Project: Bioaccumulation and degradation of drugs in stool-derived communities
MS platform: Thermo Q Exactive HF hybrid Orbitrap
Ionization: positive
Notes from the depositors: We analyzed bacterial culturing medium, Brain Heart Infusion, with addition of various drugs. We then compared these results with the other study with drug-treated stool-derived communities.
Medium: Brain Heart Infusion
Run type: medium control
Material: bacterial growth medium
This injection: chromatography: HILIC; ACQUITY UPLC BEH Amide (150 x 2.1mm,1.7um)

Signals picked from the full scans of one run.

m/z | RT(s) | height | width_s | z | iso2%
435.2225 | 131 | 3.0e5 | 2 | - | -
136.0970 | 131 | 2.7e5 | 2 | - | -
214.1071 | 131 | 2.5e5 | 3 | - | -
221.0922 | 131 | 1.9e5 | 2 | - | -
223.1691 | 131 | 1.7e5 | 3 | - | -
129.0659 | 131 | 2.0e6 | 2 | - | -
277.1547 | 131 | 7.2e5 | 2 | - | -
181.1084 | 131 | 6.8e5 | 2 | - | -
84.0448 | 131 | 3.9e5 | 2 | - | -
178.0897 | 131 | 3.6e5 | 3 | - | -
204.1231 | 131 | 3.3e5 | 4 | - | -
104.0709 | 131 | 2.9e5 | 3 | - | -
126.0915 | 131 | 1.2e6 | 2 | - | -
314.1597 | 131 | 8.7e5 | 2 | - | -
170.0812 | 131 | 5.9e5 | 2 | - | -
210.1350 | 131 | 5.7e5 | 2 | - | -
504.2077 | 131 | 5.4e5 | 3 | 1 | -
170.0924 | 131 | 3.9e5 | 2 | - | -
220.1081 | 131 | 3.8e5 | 2 | - | -
174.1489 | 131 | 3.4e5 | 2 | - | -
314.0918 | 131 | 3.0e5 | 2 | - | -
268.1041 | 131 | 2.8e5 | 2 | - | -
295.1652 | 131 | 2.3e5 | 3 | - | -
159.1128 | 131 | 2.2e5 | 2 | - | -
240.1442 | 131 | 2.1e5 | 2 | - | -
318.8866 | 131 | 2.1e5 | 6 | - | -
213.1233 | 131 | 2.0e5 | 4 | - | -
231.0839 | 132 | 1.5e6 | 2 | - | -
157.0972 | 132 | 1.1e6 | 2 | - | -
193.1085 | 132 | 1.0e6 | 2 | - | -
172.9563 | 132 | 1.0e6 | 4 | - | -
163.0502 | 132 | 8.7e5 | 2 | - | -
195.1128 | 132 | 4.0e5 | 3 | - | -
386.2174 | 132 | 3.8e5 | 2 | - | -
163.0753 | 132 | 3.5e5 | 30 | - | -
174.9533 | 132 | 3.1e5 | 7 | - | -
80.0499 | 132 | 2.8e5 | 2 | - | -
213.9828 | 132 | 2.5e5 | 6 | - | -
278.1136 | 132 | 2.3e5 | 2 | - | -
139.0867 | 132 | 1.8e5 | 2 | - | -
202.1074 | 132 | 1.6e6 | 2 | - | -
155.0815 | 132 | 6.4e5 | 2 | - | -
205.0859 | 132 | 2.7e5 | 30 | - | -
228.0689 | 132 | 1.8e5 | 17 | - | -
226.1284 | 133 | 1.6e6 | 3 | 1 | -
266.1023 | 133 | 1.4e6 | 2 | - | -
344.1704 | 133 | 1.2e6 | 2 | - | -
226.0822 | 133 | 9.9e5 | 2 | - | -
222.0797 | 133 | 9.1e5 | 2 | - | -
166.0723 | 133 | 8.2e5 | 2 | - | -
225.0869 | 133 | 7.3e5 | 2 | - | -
378.1759 | 133 | 7.1e5 | 3 | 1 | -
105.0791 | 133 | 5.8e5 | 2 | - | -
265.1183 | 133 | 4.8e5 | 2 | - | -
224.1029 | 133 | 4.7e5 | 2 | - | -
430.2435 | 133 | 4.3e5 | 2 | - | -
125.0234 | 133 | 4.1e5 | 2 | - | -
138.0550 | 133 | 4.0e5 | 4 | - | -
182.0447 | 133 | 3.9e5 | 1 | - | -
128.1071 | 133 | 3.9e5 | 3 | - | -
184.9330 | 133 | 3.8e5 | 3 | - | -
388.1600 | 133 | 3.7e5 | 2 | - | -
239.1388 | 133 | 3.6e5 | 3 | - | -
232.1189 | 133 | 3.6e5 | 5 | - | -
142.0499 | 133 | 3.6e5 | 3 | - | -
305.1132 | 133 | 3.5e5 | 2 | - | -
171.1379 | 133 | 3.3e5 | 2 | - | -
155.1066 | 133 | 3.0e5 | 2 | - | -
154.0498 | 133 | 2.9e5 | 2 | - | -
257.1132 | 133 | 2.8e5 | 2 | - | -
243.1703 | 133 | 2.7e5 | 2 | - | -
70.0656 | 133 | 2.7e5 | 3 | - | -
278.1056 | 133 | 2.7e5 | 2 | - | -
163.0964 | 133 | 2.7e5 | 3 | - | -
188.0916 | 133 | 2.6e5 | 2 | - | -
384.1285 | 133 | 2.3e5 | 3 | - | -
151.0754 | 133 | 2.2e5 | 7 | - | -
190.1438 | 133 | 2.1e5 | 2 | - | -
186.9299 | 133 | 2.0e5 | 3 | - | -
191.0915 | 133 | 1.8e5 | 4 | - | -
140.0818 | 133 | 1.8e5 | 2 | - | -
337.1425 | 133 | 1.8e5 | 2 | - | -
176.0705 | 133 | 1.1e6 | 2 | - | -
302.1233 | 133 | 1.0e6 | 2 | - | -
164.1282 | 133 | 9.3e5 | 2 | - | -
354.1759 | 133 | 8.4e5 | 2 | - | -
366.1183 | 133 | 7.9e5 | 3 | 1 | -
332.1338 | 133 | 7.7e5 | 1 | - | -
130.0652 | 133 | 6.9e5 | 2 | - | -
182.0673 | 133 | 5.5e5 | 2 | - | -
454.2073 | 133 | 5.3e5 | 3 | - | -
346.2224 | 133 | 5.1e5 | 3 | - | -
168.0325 | 133 | 4.4e5 | 2 | - | -
173.0921 | 133 | 4.3e5 | 2 | - | -
98.0967 | 133 | 3.5e5 | 3 | - | -
126.0220 | 133 | 3.5e5 | 2 | - | -
207.1128 | 133 | 2.7e5 | 3 | - | -
185.0921 | 133 | 2.5e5 | 2 | - | -
112.0759 | 133 | 2.3e5 | 3 | - | -
219.1743 | 133 | 2.2e5 | 2 | - | -
167.1066 | 133 | 2.1e5 | 4 | - | -
306.1179 | 133 | 1.9e5 | 2 | - | -
87.0444 | 133 | 1.8e5 | 19 | - | -
215.1390 | 133 | 1.7e5 | 3 | - | -
189.0890 | 133 | 1.7e5 | 2 | - | -
132.1020 | 133 | 8.0e5 | 4 | - | -
172.0829 | 133 | 6.5e5 | 2 | - | -
286.1396 | 133 | 5.1e5 | 2 | - | -
329.2070 | 133 | 3.6e5 | 3 | - | -
348.2382 | 134 | 2.4e5 | 3 | - | -
285.1444 | 134 | 1.7e5 | 2 | - | -
176.1281 | 134 | 6.5e5 | 3 | - | -
240.0978 | 134 | 4.3e5 | 3 | - | -
717.0612 | 135 | 1.5e6 | 3 | - | -
458.2021 | 135 | 1.5e6 | 3 | 1 | -
709.0729 | 135 | 1.3e6 | 3 | 1 | -
150.1125 | 135 | 7.1e5 | 3 | - | -
719.0581 | 135 | 6.0e5 | 2 | - | -
338.0502 | 135 | 5.5e5 | 3 | - | -
340.0474 | 135 | 4.3e5 | 2 | - | -
446.0538 | 135 | 3.7e5 | 3 | - | -
444.0567 | 135 | 3.7e5 | 2 | - | -
707.0759 | 135 | 3.5e5 | 2 | - | -
257.2263 | 135 | 3.5e5 | 2 | - | -
171.1128 | 135 | 3.3e5 | 3 | - | -
499.0571 | 135 | 3.1e5 | 2 | - | -
552.0602 | 135 | 2.9e5 | 3 | - | -
336.0532 | 135 | 2.9e5 | 3 | - | -
553.0587 | 135 | 2.7e5 | 3 | - | -
554.0574 | 135 | 2.6e5 | 2 | 1 | 37
501.0541 | 135 | 2.5e5 | 3 | - | -
177.0435 | 135 | 2.4e5 | 3 | - | -
448.0508 | 135 | 2.4e5 | 2 | - | -
179.0405 | 135 | 2.3e5 | 2 | - | -
497.0599 | 135 | 2.3e5 | 2 | - | -
179.0704 | 135 | 2.0e5 | 3 | - | -
551.0616 | 135 | 1.9e5 | 3 | - | -
285.0469 | 135 | 1.8e5 | 2 | - | -
302.1056 | 135 | 1.8e5 | 2 | - | -
420.1322 | 135 | 1.7e5 | 3 | - | -
274.1649 | 135 | 5.5e5 | 3 | - | -
114.0915 | 136 | 2.0e6 | 3 | - | -
230.1863 | 136 | 1.8e6 | 2 | 1 | -
161.1054 | 136 | 1.8e5 | 3 | - | -
371.0974 | 136 | 1.1e6 | 2 | - | -
141.0407 | 136 | 1.1e6 | 1 | - | -
184.0465 | 136 | 8.7e5 | 1 | - | -
217.0972 | 136 | 7.0e5 | 2 | - | -
376.1238 | 136 | 6.2e5 | 2 | - | -
212.1030 | 136 | 5.4e5 | 3 | - | -
159.1241 | 136 | 5.0e5 | 2 | - | -
345.1546 | 136 | 4.3e5 | 2 | - | -
183.0652 | 136 | 3.9e5 | 3 | - | -
202.0822 | 136 | 3.5e5 | 1 | - | -
258.0971 | 136 | 3.0e5 | 2 | - | -
329.1235 | 136 | 2.2e5 | 2 | - | -
296.1352 | 136 | 1.8e5 | 2 | - | -
130.0500 | 136 | 1.7e5 | 3 | - | -
61.0402 | 136 | 2.3e6 | 8 | - | -
364.1967 | 136 | 2.3e6 | 2 | - | -
175.0713 | 136 | 2.1e6 | 2 | - | -
126.0550 | 136 | 2.0e6 | 1 | - | -
347.1701 | 136 | 1.9e6 | 2 | - | -
86.9090 | 136 | 1.5e6 | 2 | - | -
199.0635 | 136 | 1.4e6 | 3 | 1 | -
300.0570 | 136 | 1.3e6 | 2 | - | -
333.1181 | 136 | 1.3e6 | 2 | - | -
203.1754 | 136 | 1.2e6 | 2 | - | -
103.0505 | 136 | 1.1e6 | 1 | - | -
256.0815 | 136 | 1.0e6 | 1 | - | -
263.1391 | 136 | 1.0e6 | 2 | - | -
235.0924 | 136 | 1.0e6 | 1 | - | -
174.1125 | 136 | 9.0e5 | 3 | - | -
277.0931 | 136 | 8.6e5 | 2 | - | -
180.0654 | 136 | 7.7e5 | 2 | - | -
135.1169 | 136 | 6.5e5 | 2 | - | -
153.1274 | 136 | 6.3e5 | 2 | - | -
332.1340 | 136 | 6.0e5 | 2 | - | -
130.0864 | 136 | 5.6e5 | 2 | - | -
286.1146 | 136 | 5.4e5 | 2 | - | -
167.0815 | 136 | 5.3e5 | 2 | - | -
393.2231 | 136 | 5.0e5 | 1 | - | -
91.0546 | 136 | 4.6e5 | 17 | - | -
505.2067 | 136 | 4.5e5 | 2 | - | -
109.1014 | 136 | 4.5e5 | 2 | - | -
204.0866 | 136 | 4.1e5 | 1 | - | -
259.1288 | 136 | 3.9e5 | 2 | - | -
355.1024 | 136 | 3.9e5 | 3 | - | -
265.1182 | 136 | 3.8e5 | 2 | - | -
107.0857 | 136 | 3.7e5 | 2 | - | -
169.1223 | 136 | 3.6e5 | 2 | - | -
366.1182 | 136 | 3.1e5 | 2 | - | -
151.1118 | 136 | 3.0e5 | 2 | - | -
158.0673 | 136 | 3.0e5 | 2 | - | -
152.0568 | 136 | 2.9e5 | 1 | - | -
390.1396 | 136 | 2.9e5 | 2 | - | -
456.1499 | 136 | 2.7e5 | 2 | - | -
243.1340 | 136 | 2.4e5 | 2 | - | -
450.1757 | 136 | 2.4e5 | 1 | - | -
182.0483 | 136 | 2.2e5 | 2 | - | -
168.0655 | 136 | 2.2e5 | 2 | - | -
344.0973 | 136 | 1.8e5 | 2 | - | -
153.0910 | 136 | 1.8e5 | 3 | - | -
95.0859 | 136 | 1.8e5 | 3 | - | -
183.1015 | 136 | 1.8e5 | 3 | - | -
388.1234 | 136 | 1.7e5 | 2 | - | -
231.1339 | 137 | 2.2e6 | 2 | 1 | -
142.0863 | 137 | 1.3e6 | 2 | - | -
182.9851 | 137 | 1.3e6 | 3 | - | -
352.1027 | 137 | 1.3e6 | 2 | - | -
84.0812 | 137 | 1.3e6 | 2 | - | -
202.9177 | 137 | 9.0e5 | 1 | - | -
344.2067 | 137 | 6.3e5 | 2 | - | -
141.9586 | 137 | 3.7e5 | 3 | - | -
148.0968 | 137 | 1.7e5 | 2 | - | -
188.0706 | 137 | 1.8e6 | 2 | 1 | -
227.1389 | 137 | 7.2e5 | 2 | - | -
269.0897 | 137 | 7.0e5 | 1 | - | -
326.1598 | 137 | 6.2e5 | 2 | - | -
247.0578 | 137 | 4.8e5 | 1 | - | -
178.1074 | 137 | 2.9e5 | 2 | - | -
118.0976 | 137 | 2.0e5 | 2 | - | -
145.1084 | 138 | 2.2e6 | 2 | - | -
114.8929 | 138 | 1.0e6 | 2 | - | -
192.0957 | 138 | 1.0e6 | 2 | - | -
157.0972 | 138 | 5.9e5 | 3 | - | -
209.1223 | 138 | 4.8e5 | 2 | - | -
254.1863 | 138 | 4.7e5 | 2 | - | -
170.1175 | 138 | 4.3e5 | 2 | - | -
193.1023 | 138 | 4.1e5 | 2 | - | -
191.0894 | 138 | 2.4e5 | 2 | - | -
259.9584 | 138 | 2.0e5 | 3 | - | -
120.0809 | 138 | 1.9e6 | 2 | 1 | -
152.0221 | 138 | 1.5e6 | 7 | - | -
280.8184 | 138 | 8.0e5 | 3 | - | -
282.8159 | 138 | 5.1e5 | 3 | - | -
213.1234 | 138 | 4.8e5 | 2 | - | -
286.0404 | 138 | 2.7e5 | 2 | - | -
281.0089 | 138 | 2.7e5 | 2 | - | -
450.7389 | 138 | 2.0e5 | 2 | - | -
158.1176 | 139 | 2.3e6 | 3 | 1 | -
79.9901 | 139 | 1.0e6 | 2 | - | -
241.9980 | 139 | 7.5e5 | 2 | - | -
448.7412 | 139 | 2.5e5 | 4 | - | -
532.7025 | 139 | 2.4e5 | 2 | - | -
364.7799 | 139 | 1.9e5 | 2 | - | -
237.0193 | 139 | 1.8e5 | 3 | - | -
209.0921 | 139 | 1.8e5 | 2 | - | -
534.7004 | 139 | 1.7e5 | 4 | - | -
169.0738 | 139 | 2.2e6 | 2 | 1 | 5
252.0455 | 139 | 2.1e6 | 3 | 1 | 8
374.8086 | 139 | 1.8e6 | 3 | 1 | 35
196.0735 | 139 | 8.4e5 | 2 | - | -
117.1024 | 139 | 4.4e5 | 3 | - | -
317.1149 | 139 | 3.7e5 | 5 | - | -
231.0993 | 139 | 3.0e5 | 4 | - | -
234.1257 | 139 | 2.8e5 | 3 | - | -
160.1808 | 139 | 2.6e5 | 4 | - | -
126.9209 | 139 | 2.4e5 | 3 | - | -
255.0629 | 139 | 2.2e5 | 5 | - | -
189.0523 | 139 | 2.1e5 | 7 | - | -
289.1412 | 139 | 2.1e5 | 4 | - | -
122.0714 | 139 | 1.8e6 | 2 | 1 | -
458.7700 | 139 | 1.8e6 | 3 | 1 | 42
542.7314 | 139 | 1.2e6 | 3 | 1 | 52
79.9901 | 139 | 1.1e6 | 2 | - | -
144.0478 | 139 | 7.1e5 | 2 | - | -
626.6927 | 139 | 6.2e5 | 3 | - | -
196.0968 | 139 | 6.1e5 | 8 | - | -
351.0993 | 139 | 5.3e5 | 5 | - | -
710.6541 | 139 | 4.8e5 | 3 | - | -
146.1652 | 139 | 4.8e5 | 4 | - | -
628.6909 | 139 | 4.0e5 | 3 | - | -
294.8432 | 139 | 3.6e5 | 2 | - | -
712.6524 | 139 | 3.3e5 | 3 | - | -
794.6152 | 139 | 3.0e5 | 3 | 1 | 79
878.5761 | 139 | 2.0e5 | 2 | 1 | 95
277.0837 | 139 | 1.8e5 | 7 | - | -
462.7665 | 139 | 1.7e5 | 2 | - | -
66.2772 | 139 | 1.7e5 | 2 | - | -
324.1918 | 140 | 4.3e5 | 3 | 1 | -
320.9886 | 140 | 3.7e5 | 3 | - | -
195.1605 | 140 | 2.0e5 | 1 | - | -
190.0265 | 140 | 5.0e5 | 2 | 1 | -
162.0947 | 140 | 1.9e5 | 2 | - | -
143.0815 | 141 | 2.1e6 | 2 | - | -
152.0706 | 141 | 1.8e6 | 3 | 1 | -
124.9228 | 141 | 1.5e6 | 2 | - | -
197.1397 | 141 | 3.9e5 | 2 | - | -
276.1806 | 141 | 2.7e5 | 3 | - | -
136.0969 | 141 | 2.0e5 | 2 | - | -
183.0763 | 141 | 1.9e5 | 3 | - | -
102.1280 | 141 | 1.6e6 | 3 | - | -
131.0928 | 141 | 5.6e5 | 2 | - | -
310.1760 | 141 | 4.0e5 | 2 | - | -
170.0924 | 141 | 3.8e5 | 3 | - | -
514.2647 | 141 | 2.4e5 | 2 | - | -
106.0865 | 142 | 1.4e6 | 2 | - | -
266.0425 | 142 | 1.0e6 | 2 | - | -
260.1493 | 142 | 8.3e5 | 2 | - | -
180.1018 | 142 | 3.7e5 | 3 | - | -
201.1234 | 142 | 1.8e5 | 5 | - | -
96.0447 | 142 | 1.4e6 | 2 | - | -
240.0744 | 142 | 9.5e5 | 4 | - | -
170.0577 | 142 | 8.0e5 | 2 | - | -
203.2231 | 142 | 6.4e5 | 4 | - | -
249.0903 | 142 | 3.7e5 | 2 | - | -
203.1160 | 142 | 2.6e5 | 4 | - | -
166.0724 | 142 | 2.1e5 | 3 | - | -
255.0741 | 142 | 1.8e5 | 2 | - | -
171.1127 | 142 | 1.9e6 | 2 | 1 | -
112.8959 | 142 | 1.4e6 | 4 | - | -
293.1858 | 142 | 5.8e5 | 2 | - | -
314.1468 | 142 | 4.5e5 | 38 | - | -
178.0862 | 142 | 3.8e5 | 2 | - | -
172.0969 | 142 | 3.1e5 | 2 | - | -
122.0636 | 142 | 2.9e5 | 2 | - | -
259.9585 | 142 | 1.9e5 | 2 | - | -
286.1285 | 143 | 1.6e6 | 2 | 1 | -
126.0662 | 143 | 1.4e6 | 2 | - | -
145.0989 | 143 | 1.2e6 | 2 | - | -
242.0788 | 143 | 8.7e5 | 2 | - | -
231.0377 | 143 | 4.9e5 | 3 | - | -
144.5881 | 143 | 4.4e5 | 2 | - | -
217.1182 | 143 | 4.4e5 | 2 | - | -
357.1290 | 143 | 3.6e5 | 2 | - | -
352.8159 | 143 | 1.9e5 | 3 | - | -
281.1132 | 143 | 1.2e6 | 2 | - | -
85.0288 | 143 | 9.0e5 | 2 | - | -
205.1205 | 143 | 8.8e5 | 2 | - | -
319.0692 | 143 | 8.5e5 | 2 | - | -
84.0813 | 143 | 5.5e5 | 3 | - | -
318.1661 | 143 | 4.2e5 | 2 | - | -
102.0553 | 143 | 2.0e5 | 2 | - | -
243.1703 | 143 | 1.9e5 | 3 | - | -
220.0639 | 144 | 7.6e5 | 2 | - | -
284.0643 | 144 | 6.8e5 | 2 | - | -
319.1023 | 144 | 3.4e5 | 2 | - | -
268.8548 | 144 | 3.3e5 | 4 | - | -
256.0807 | 144 | 2.8e5 | 2 | - | -
292.1502 | 144 | 1.3e6 | 2 | - | -
164.0706 | 144 | 1.2e6 | 2 | - | -
252.0980 | 144 | 1.1e6 | 2 | - | -
186.1124 | 144 | 6.0e5 | 4 | - | -
221.0920 | 144 | 6.0e5 | 3 | - | -
86.0968 | 144 | 5.4e5 | 3 | - | -
120.0558 | 144 | 2.7e5 | 19 | - | -
241.1297 | 144 | 2.0e5 | 2 | - | -
88.1124 | 144 | 1.5e6 | 7 | - | -
119.0835 | 144 | 1.3e6 | 2 | - | -
316.1755 | 144 | 8.6e5 | 4 | 1 | -
193.1434 | 144 | 4.6e5 | 7 | - | -
195.1227 | 144 | 4.4e5 | 8 | - | -
282.1447 | 144 | 3.8e5 | 3 | - | -
246.1085 | 144 | 2.7e5 | 4 | - | -
210.9771 | 144 | 2.6e5 | 3 | - | -
258.0195 | 144 | 2.0e5 | 2 | - | -
181.0971 | 144 | 1.9e5 | 2 | - | -
296.1605 | 144 | 1.8e5 | 2 | - | -
176.1394 | 145 | 2.5e6 | 2 | - | -
152.0706 | 145 | 1.5e6 | 2 | - | -
276.0173 | 145 | 1.2e6 | 2 | - | -
160.1081 | 145 | 8.1e5 | 2 | - | -
155.0815 | 145 | 6.4e5 | 3 | - | -
351.9291 | 145 | 6.1e5 | 2 | - | -
70.0656 | 145 | 5.5e5 | 2 | - | -
200.0741 | 145 | 3.4e5 | 2 | - | -
228.1455 | 145 | 2.5e5 | 2 | - | -
222.0969 | 145 | 2.2e5 | 4 | - | -
340.1755 | 145 | 2.0e5 | 2 | - | -
255.1339 | 145 | 8.7e5 | 2 | - | -
293.0437 | 145 | 7.8e5 | 2 | - | -
278.0650 | 145 | 7.5e5 | 2 | - | -
182.1023 | 145 | 7.1e5 | 3 | - | -
313.9730 | 145 | 6.7e5 | 2 | - | -
272.1353 | 145 | 6.1e5 | 2 | - | -
97.0763 | 145 | 4.9e5 | 2 | - | -
202.1075 | 145 | 4.9e5 | 2 | - | -
347.2037 | 145 | 4.8e5 | 2 | - | -
283.1499 | 145 | 4.7e5 | 2 | - | -
293.0896 | 145 | 3.8e5 | 2 | - | -
144.0703 | 145 | 3.8e5 | 3 | - | -
151.0965 | 145 | 3.5e5 | 4 | - | -
237.1233 | 145 | 3.3e5 | 2 | - | -
182.0924 | 145 | 2.7e5 | 2 | - | -
218.1388 | 145 | 2.4e5 | 5 | - | -
121.0398 | 145 | 2.4e5 | 2 | - | -
251.0467 | 145 | 2.1e5 | 3 | - | -
168.1231 | 145 | 1.9e5 | 6 | - | -
184.9855 | 145 | 1.8e5 | 6 | - | -
196.0717 | 146 | 2.2e6 | 2 | - | -
262.0688 | 146 | 1.1e6 | 3 | - | -
226.1285 | 146 | 1.0e6 | 2 | - | -
75.1002 | 146 | 3.0e5 | 7 | - | -
182.0812 | 146 | 2.1e5 | 5 | - | -
240.1089 | 146 | 8.1e5 | 2 | - | -
224.1129 | 146 | 7.9e5 | 2 | - | -
208.1807 | 146 | 3.7e5 | 2 | - | -
185.1035 | 146 | 2.7e5 | 2 | - | -
210.1123 | 146 | 2.4e5 | 2 | - | -
